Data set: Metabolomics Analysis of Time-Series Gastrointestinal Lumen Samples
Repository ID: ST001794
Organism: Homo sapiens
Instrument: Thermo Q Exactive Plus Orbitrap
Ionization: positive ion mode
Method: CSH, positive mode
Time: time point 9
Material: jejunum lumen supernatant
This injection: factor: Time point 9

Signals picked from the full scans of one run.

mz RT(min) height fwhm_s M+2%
158.0218 7.48 1.1e5 3 -
159.0272 7.49 1.5e5 11 -
140.9978 7.49 1.0e5 8 -
214.0595 7.49 1.0e5 8 -
178.1235 7.50 1.3e5 10 -
346.8823 7.50 1.2e5 17 -
414.8700 7.52 1.3e5 12 -
805.6349 7.52 1.1e5 6 -
353.2697 7.53 1.2e5 5 -
124.0874 7.54 1.1e5 5 -
214.1504 7.56 5.7e5 6 -
828.6959 7.56 5.1e5 4 11
680.5853 7.56 4.1e5 4 -
685.5406 7.56 3.9e5 4 -
213.2283 7.56 1.8e5 5 -
810.6830 7.56 1.7e5 4 -
701.5140 7.56 1.4e5 2 -
492.8863 7.56 1.1e5 2 -
708.6165 7.57 1.8e5 3 -
196.1808 7.57 1.8e5 8 -
198.1968 7.57 1.4e5 7 -
215.1059 7.58 1.5e5 26 -
158.0353 7.58 1.2e5 14 -
832.2446 7.61 7.0e5 5 54
871.5764 7.62 1.2e5 3 -
214.1504 7.62 5.6e5 4 -
214.1163 7.62 1.7e5 3 -
602.8619 7.62 1.2e5 3 -
142.1596 7.62 1.1e5 7 -
315.2114 7.63 2.0e5 21 -
214.1129 7.63 1.6e5 3 -
195.1866 7.63 1.5e5 15 -
181.1705 7.63 1.1e5 13 -
140.9979 7.63 1.0e5 8 -
456.8582 7.64 1.3e5 2 -
576.5373 7.64 1.2e5 3 -
227.9563 7.64 1.0e5 30 -
635.5037 7.65 1.9e5 5 -
1009.8076 7.65 1.2e5 2 -
379.9180 7.65 1.1e5 4 -
214.9577 7.66 1.4e5 5 -
614.5743 7.66 1.4e5 4 -
880.8447 7.66 1.1e5 3 -
196.1803 7.66 1.6e5 8 -
302.1417 7.66 1.2e5 6 -
142.0044 7.67 3.9e5 23 -
641.5938 7.68 3.1e5 5 -
214.0646 7.68 1.6e5 3 -
668.6208 7.69 1.8e5 5 -
661.5199 7.70 4.9e5 5 -
666.6064 7.70 3.0e5 5 -
198.1966 7.70 1.4e5 3 -
687.5357 7.71 1.7e5 4 -
1035.8242 7.71 1.6e5 5 -
209.2021 7.71 1.3e5 12 -
422.3281 7.71 1.3e5 3 -
197.1682 7.71 1.3e5 23 -
480.8424 7.71 1.0e5 2 -
436.3287 7.72 1.9e5 24 -
605.5525 7.72 1.6e5 4 -
140.0688 7.72 1.2e5 3 -
670.6139 7.72 4.0e5 6 -
214.1096 7.73 3.7e5 5 -
214.0680 7.73 2.2e5 12 -
648.6319 7.73 1.9e5 5 -
213.2286 7.73 1.7e5 4 -
214.9579 7.73 1.6e5 4 -
214.1185 7.73 1.4e5 6 -
589.5189 7.73 1.4e5 4 -
158.0353 7.73 1.2e5 19 -
159.0273 7.73 1.2e5 17 -
214.0360 7.74 6.6e5 3 -
214.1509 7.74 5.5e5 2 -
196.1666 7.74 4.3e5 4 -
834.6823 7.74 1.6e5 4 -
196.2220 7.74 1.1e5 8 -
198.1967 7.76 1.3e5 3 -
604.6054 7.76 1.2e5 5 -
622.6164 7.76 4.2e5 5 -
125.9868 7.76 1.5e5 3 -
399.3961 7.76 1.0e5 9 -
214.0308 7.77 5.7e5 6 -
214.1063 7.78 4.9e5 25 -
546.8331 7.79 1.1e5 5 -
852.6934 7.81 1.2e5 3 -
138.0919 7.81 1.2e5 2 -
698.6472 7.82 1.1e5 4 -
615.5567 7.82 1.5e5 6 -
198.1967 7.82 1.3e5 6 -
679.5661 7.82 1.2e5 5 -
152.9477 7.82 1.1e5 2 -
196.1599 7.83 1.6e5 19 -
642.5855 7.84 4.6e5 6 -
635.4825 7.84 2.3e5 5 15
684.6310 7.84 1.8e5 6 -
178.1346 7.84 1.3e5 9 -
614.5533 7.85 3.6e5 5 -
356.9108 7.85 3.1e5 182 -
352.2472 7.85 1.0e5 4 -
196.1808 7.86 1.6e5 11 -
772.2769 7.87 3.1e5 4 55
534.8747 7.87 2.1e5 62 -
685.6342 7.87 1.0e5 5 -
192.1392 7.88 2.2e5 20 -
469.3309 7.88 1.4e5 5 -
198.1776 7.89 2.9e5 31 -
197.1682 7.89 1.2e5 4 -
187.1270 7.89 1.1e5 5 -
214.1451 7.89 6.3e5 4 -
160.0151 7.89 1.1e5 2 -
230.1414 7.89 1.0e5 15 -
214.0303 7.90 4.9e5 5 -
214.1169 7.92 1.8e5 5 -
196.2199 7.92 1.0e5 4 -
214.0645 7.93 1.5e5 5 -
692.8378 7.93 1.1e5 3 -
416.3752 7.93 1.1e5 3 -
769.4540 7.94 3.5e5 3 -
178.1235 7.94 1.2e5 2 -
378.2995 7.94 1.2e5 11 -
397.3807 7.94 1.1e5 5 -
214.9574 7.95 1.8e5 4 -
213.2289 7.95 1.8e5 4 -
366.3747 7.95 1.3e5 5 -
478.8457 7.95 1.3e5 8 -
556.8627 7.97 1.6e5 9 -
600.8476 7.98 1.2e5 3 -
214.0646 7.99 1.3e5 3 -
196.1623 8.00 1.6e5 5 -
268.2283 8.00 1.1e5 3 -
624.6312 8.00 1.0e5 3 -
214.0310 8.01 6.7e5 3 -
158.0200 8.01 1.2e5 13 -
239.1497 8.01 1.0e5 12 -
653.5663 8.02 3.8e5 5 -
669.5400 8.03 1.3e5 5 -
140.9979 8.03 1.1e5 7 -
644.8507 8.06 1.1e5 2 -
321.2609 8.08 1.1e5 8 -
196.2206 8.08 1.0e5 14 -
636.6320 8.09 3.9e5 3 -
658.6142 8.10 6.3e5 5 -
906.2638 8.10 5.2e5 5 77
466.8870 8.10 1.8e5 45 -
237.0771 8.10 1.6e5 6 -
933.2734 8.10 1.5e5 5 -
618.6213 8.10 1.1e5 4 -
935.2736 8.11 1.2e5 2 -
359.3285 8.12 1.0e5 4 -
214.1448 8.13 4.9e5 5 -
281.2683 8.15 1.4e5 3 -
140.0688 8.15 1.4e5 3 -
649.5197 8.16 1.2e5 4 -
878.7092 8.16 1.2e5 2 -
692.8380 8.17 1.4e5 3 -
135.1021 8.19 7.1e5 77 -
214.0746 8.19 4.9e5 3 -
214.0680 8.20 2.2e5 5 -
196.1807 8.21 1.6e5 8 -
210.0592 8.21 1.4e5 3 -
278.2492 8.22 1.1e5 2 -
196.1599 8.23 1.6e5 25 -
577.4980 8.23 1.4e5 3 -
469.3307 8.23 1.2e5 9 -
600.8478 8.26 1.0e5 4 -
214.0748 8.26 6.3e5 146 -
279.2333 8.26 2.3e5 11 -
663.5353 8.26 1.6e5 4 -
642.6056 8.26 1.2e5 3 -
196.1623 8.27 1.5e5 22 -
159.0273 8.28 1.6e5 35 -
648.5649 8.29 4.0e5 4 -
196.1809 8.29 1.7e5 16 -
1037.8398 8.29 1.1e5 4 -
414.8700 8.29 1.3e5 4 -
195.1866 8.30 1.8e5 4 -
291.2444 8.31 1.2e5 2 -
218.1523 8.31 1.1e5 3 -
668.6212 8.32 1.1e5 4 -
198.1776 8.32 3.1e5 21 -
198.9577 8.32 1.0e5 8 -
142.0044 8.33 3.8e5 14 -
214.1493 8.34 7.1e5 7 -
180.1603 8.34 1.4e5 4 -
140.9976 8.34 1.1e5 6 -
214.0307 8.35 5.2e5 4 -
673.5773 8.35 4.8e5 5 -
153.1392 8.35 2.6e5 58 -
213.2285 8.36 1.6e5 10 -
196.2198 8.36 1.1e5 6 -
346.8823 8.38 1.3e5 8 -
462.8753 8.38 1.1e5 6 -
214.0647 8.39 1.5e5 3 -
632.6369 8.39 1.0e5 2 -
214.1179 8.40 1.5e5 5 -
651.6509 8.40 1.4e5 4 -
214.0593 8.40 1.2e5 3 -
617.5506 8.41 1.3e5 4 -
672.6298 8.42 5.4e5 5 -
227.2074 8.42 1.4e5 6 -
128.9541 8.42 1.3e5 6 -
848.2951 8.42 1.3e5 5 -
650.6480 8.42 2.6e5 5 -
846.2966 8.43 2.0e5 4 -
847.2972 8.44 1.8e5 5 -
196.1192 8.44 1.0e5 5 -
183.1946 8.45 1.1e5 2 -
142.0044 8.47 3.8e5 5 -
198.1967 8.47 1.3e5 5 -
140.9977 8.48 1.1e5 13 -
214.1437 8.50 3.1e5 7 -
592.8340 8.50 1.1e5 3 -
913.7488 8.50 1.0e5 3 -
214.0546 8.50 1.0e5 8 -
214.0645 8.51 1.6e5 8 -
158.0200 8.51 1.2e5 8 -
214.1130 8.52 2.2e5 7 -
196.2198 8.52 1.1e5 9 -
155.1549 8.52 1.0e5 4 -
863.6774 8.53 3.4e5 4 -
524.8454 8.53 1.0e5 5 -
125.1079 8.54 5.0e5 141 -
142.9968 8.54 2.9e5 55 -
180.1026 8.54 1.3e5 5 -
284.9115 8.54 1.1e5 5 -
214.0611 8.55 1.2e5 10 -
142.0044 8.57 3.5e5 5 -
214.0679 8.57 2.0e5 5 -
304.2623 8.57 1.5e5 6 -
214.1170 8.57 1.3e5 6 -
213.2290 8.59 1.4e5 3 -
980.2836 8.60 3.6e5 4 91
1007.2930 8.60 1.3e5 4 80
140.9976 8.60 1.1e5 10 -
160.0151 8.61 1.1e5 5 -
214.0352 8.64 6.9e5 3 -
197.1682 8.64 1.4e5 23 -
196.1821 8.64 1.8e5 6 -
141.1392 8.65 1.0e5 4 -
158.0200 8.67 1.3e5 2 -
302.1418 8.67 1.2e5 7 -
397.3805 8.67 1.1e5 5 -
196.2212 8.67 1.1e5 23 -
840.6888 8.68 1.3e5 5 -
198.1969 8.68 1.1e5 3 -
214.0713 8.70 3.9e5 7 -
812.6581 8.70 2.4e5 5 17
214.0305 8.71 6.0e5 8 -
214.1062 8.71 5.2e5 29 -
817.6143 8.71 4.5e5 5 15
424.8984 8.72 2.2e5 85 -
213.2282 8.72 1.4e5 4 -
284.9114 8.72 1.3e5 4 -
196.2193 8.72 1.0e5 5 -
227.2074 8.73 1.9e5 2 -
469.3309 8.73 1.3e5 7 -
422.3282 8.73 1.2e5 3 -
385.3805 8.74 1.5e5 5 -
232.1151 8.74 1.2e5 26 -
196.1809 8.75 1.5e5 6 -
198.1969 8.76 1.4e5 2 -
214.1501 8.77 5.6e5 5 -
196.1622 8.77 1.5e5 27 -
159.0273 8.78 1.5e5 10 -
196.1666 8.79 3.9e5 3 -
214.9574 8.79 1.5e5 4 -
140.9979 8.79 1.1e5 17 -
196.1600 8.79 1.5e5 41 -
216.0815 8.79 1.3e5 3 -
122.0969 8.80 1.0e5 2 -
142.0044 8.81 3.6e5 14 -
198.1966 8.83 1.1e5 2 -
170.1182 8.83 1.1e5 4 -
214.1439 8.84 3.5e5 7 -
214.1131 8.84 1.8e5 32 -
128.9540 8.84 1.0e5 11 -
773.6236 8.86 4.7e5 4 -
790.6012 8.86 1.9e5 5 -
218.0853 8.86 1.6e5 42 -
805.5524 8.86 1.1e5 5 -
214.0367 8.87 5.0e5 6 -
214.1096 8.87 2.7e5 16 -
214.1164 8.87 1.6e5 7 -
214.1235 8.87 1.6e5 2 -
198.1966 8.87 1.2e5 3 -
789.5983 8.88 3.5e5 5 -
774.6277 8.88 2.3e5 5 -
196.1808 8.88 1.6e5 3 -
213.2288 8.89 1.6e5 9 -
920.3143 8.90 1.5e5 4 -
922.3148 8.90 1.5e5 2 -
196.2187 8.90 1.0e5 1 -
178.1346 8.92 1.2e5 6 -
142.0044 8.92 3.4e5 7 -
214.9576 8.92 1.6e5 9 -
921.3156 8.92 1.2e5 3 -
432.2406 8.92 1.1e5 6 -
264.9297 8.92 1.1e5 6 -
158.0200 8.95 1.4e5 5 -
159.0272 8.95 1.2e5 7 -
332.2211 8.95 1.1e5 2 -
196.1193 8.95 1.1e5 2 -
284.2787 8.95 1.0e5 4 -
214.1512 8.96 3.8e5 4 -
196.1806 8.96 1.8e5 5 -
692.8372 8.96 1.4e5 8 -
215.1058 8.96 1.2e5 6 -
214.0646 8.97 1.2e5 10 -
281.2682 9.00 1.4e5 8 -
581.5296 9.01 1.2e5 3 -
533.5287 9.02 4.0e5 4 -
1054.3016 9.02 1.8e5 5 -
196.1809 9.02 1.6e5 5 -
1083.3109 9.02 1.0e5 4 -
180.1026 9.02 1.4e5 4 -
198.1970 9.02 1.3e5 5 -
1055.3016 9.04 2.2e5 5 -
366.3746 9.05 1.2e5 10 -
142.0044 9.05 4.1e5 7 -
546.8337 9.06 1.5e5 3 -
431.2398 9.07 1.1e5 6 -
383.3648 9.08 1.8e5 9 -
346.8824 9.08 1.1e5 5 -
196.1804 9.08 1.6e5 3 -
548.8308 9.08 1.1e5 4 -
140.9979 9.09 1.2e5 13 -
140.1269 9.09 1.1e5 4 -
172.1340 9.11 1.4e5 4 -
158.0200 9.11 1.2e5 8 -
734.8257 9.12 1.2e5 3 -
214.0361 9.13 5.4e5 3 -
214.0670 9.13 1.4e5 10 -
214.1061 9.14 4.2e5 6 -
196.1809 9.14 1.7e5 5 -
232.1150 9.14 1.2e5 12 -
297.2632 9.14 1.4e5 3 -
125.9868 9.14 1.1e5 10 -
629.4783 9.15 1.1e5 5 -
213.2286 9.16 2.0e5 12 -
214.9577 9.16 1.9e5 17 -
284.9115 9.16 1.1e5 3 -
142.0043 9.17 3.6e5 4 -
354.8961 9.18 1.4e5 5 -
321.2607 9.19 1.3e5 4 -
196.1807 9.20 1.7e5 3 -
478.8457 9.20 1.4e5 6 -
430.2453 9.20 3.3e5 127 -
626.3512 9.20 1.3e5 5 -
214.0679 9.21 1.8e5 4 -
198.1968 9.21 1.5e5 8 -
385.3805 9.23 1.2e5 4 -
214.0359 9.24 5.6e5 5 -
252.0468 9.24 2.4e5 22 -
196.1809 9.24 1.6e5 7 -
241.2231 9.24 1.0e5 5 -
164.1370 9.24 1.3e5 4 -
220.1688 9.24 1.1e5 2 -
284.9114 9.25 1.3e5 8 -
140.9974 9.25 1.1e5 5 -
214.1494 9.27 6.9e5 8 -
214.0297 9.27 3.7e5 5 -
304.2624 9.27 1.7e5 10 -
626.3510 9.27 1.2e5 3 -
196.1623 9.28 1.7e5 14 -
198.9576 9.28 1.2e5 3 -
214.0593 9.28 1.1e5 4 -
198.1967 9.29 1.4e5 6 -
214.1164 9.30 1.6e5 5 -
214.0614 9.30 1.5e5 4 -
157.0842 9.32 1.2e5 5 -
412.8552 9.32 1.1e5 3 -
372.3208 9.32 1.0e5 3 -
139.1235 9.33 6.7e5 3 -
310.2388 9.33 1.1e5 10 -
626.3510 9.34 1.6e5 9 -
994.3344 9.34 1.3e5 3 -
140.9976 9.35 1.1e5 9 -
142.0044 9.36 4.0e5 11 -
197.1682 9.36 1.1e5 24 -
228.2336 9.36 1.0e5 6 -
469.3306 9.37 1.3e5 7 -
803.5471 9.39 6.1e5 83 -
352.2474 9.39 1.4e5 5 -
360.3252 9.39 1.0e5 7 -
414.8699 9.40 1.3e5 2 -
183.1944 9.40 1.2e5 2 -
214.0646 9.41 1.6e5 7 -
158.0198 9.41 1.2e5 7 -
214.1198 9.41 1.2e5 4 -
1131.3182 9.42 1.2e5 4 -
334.2366 9.43 1.7e5 9 -
692.8375 9.43 1.7e5 6 -
285.2912 9.43 1.3e5 2 -
196.1807 9.43 1.7e5 6 -
1128.3191 9.43 1.4e5 4 -
1129.3203 9.44 1.7e5 3 -
140.9978 9.44 1.2e5 5 -
214.9534 9.45 1.1e5 2 -
252.2331 9.45 1.0e5 12 -
257.1693 9.46 1.0e5 16 -
